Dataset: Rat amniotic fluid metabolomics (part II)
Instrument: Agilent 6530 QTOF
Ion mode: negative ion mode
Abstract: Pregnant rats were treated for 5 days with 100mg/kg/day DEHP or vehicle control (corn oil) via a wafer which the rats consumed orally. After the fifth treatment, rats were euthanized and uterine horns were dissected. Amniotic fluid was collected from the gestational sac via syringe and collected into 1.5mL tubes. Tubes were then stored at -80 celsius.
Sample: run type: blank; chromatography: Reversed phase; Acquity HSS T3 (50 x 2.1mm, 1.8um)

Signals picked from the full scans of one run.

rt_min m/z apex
22.37 634.335 2.4e4
22.38 566.348 7.7e5
22.38 478.295 2.4e5
22.38 652.293 1.5e4
22.41 297.243 2.6e4
22.42 271.228 6.1e4
22.43 557.335 1.7e4
22.43 227.202 2.2e5
22.43 295.191 3.1e4
22.43 538.337 2.4e4
22.43 748.551 1.7e4
22.43 539.350 1.3e4
22.43 477.392 1.2e4
22.44 524.338 6.1e4
22.44 483.369 2.9e4
22.44 327.127 2.6e4
22.44 273.208 2.0e4
22.44 467.372 1.5e4
22.45 436.285 4.8e4
22.45 457.354 1.4e4
22.46 441.358 1.4e4
22.46 616.363 1.4e4
22.47 554.347 1.1e5
22.47 544.318 1.4e4
22.47 389.256 1.1e4
22.48 301.218 2.3e5
22.49 116.928 2.3e4
22.50 277.218 4.8e5
22.50 526.353 6.8e4
22.50 377.143 2.9e4
22.50 345.206 2.4e4
22.50 396.117 1.4e4
22.50 638.365 1.1e4
22.50 609.489 1.1e4
22.50 758.571 1.1e4
22.51 592.364 2.3e4
22.51 485.383 1.3e4
22.52 437.328 2.4e4
22.52 327.256 1.2e4
22.53 465.359 4.7e4
22.53 517.390 3.7e4
22.53 509.385 1.6e4
22.54 391.288 6.7e4
22.54 462.302 2.1e4
22.55 558.334 2.7e4
22.55 417.301 1.3e4
22.56 568.364 1.9e5
22.56 321.205 3.5e4
22.56 776.582 2.4e4
22.56 480.311 2.2e4
22.56 585.493 1.6e4
22.56 451.343 1.3e4
22.56 636.353 1.1e4
22.57 253.218 4.7e5
22.57 311.169 4.6e4
22.57 353.143 3.0e4
22.57 299.224 2.1e4
22.57 590.366 2.0e4
22.57 599.507 1.6e4
22.57 529.423 1.5e4
22.57 591.385 1.5e4
22.57 372.117 1.5e4
22.60 130.944 9.9e4
22.60 100.934 7.6e4
22.60 552.369 5.2e4
22.60 144.923 1.7e4
22.61 489.359 2.7e4
22.61 367.247 1.7e4
22.61 381.261 1.6e4
22.63 431.317 1.4e4
22.63 377.273 5.2e4
22.63 558.334 4.6e4
22.64 568.363 6.8e5
22.64 654.308 1.3e4
22.65 480.311 2.4e5
22.65 241.217 2.5e4
22.67 850.597 2.9e4
22.67 659.507 1.2e4
22.68 327.234 5.7e5
22.68 826.597 3.4e4
22.68 653.455 1.6e4
22.68 395.221 1.6e4
22.68 511.400 4.9e4
22.68 363.209 3.6e4
22.68 629.456 2.4e4
22.68 403.159 1.6e4
22.68 690.397 1.1e4
22.69 303.234 1.3e6
22.69 339.210 9.7e4
22.69 371.222 4.0e4
22.69 802.597 2.7e4
22.69 605.454 2.7e4
22.69 485.384 2.6e4
22.69 635.509 2.5e4
22.69 666.396 1.9e4
22.69 667.411 1.2e4
22.69 395.314 1.2e4
22.70 279.234 3.1e6
22.70 315.210 1.4e5
22.70 311.169 1.3e5
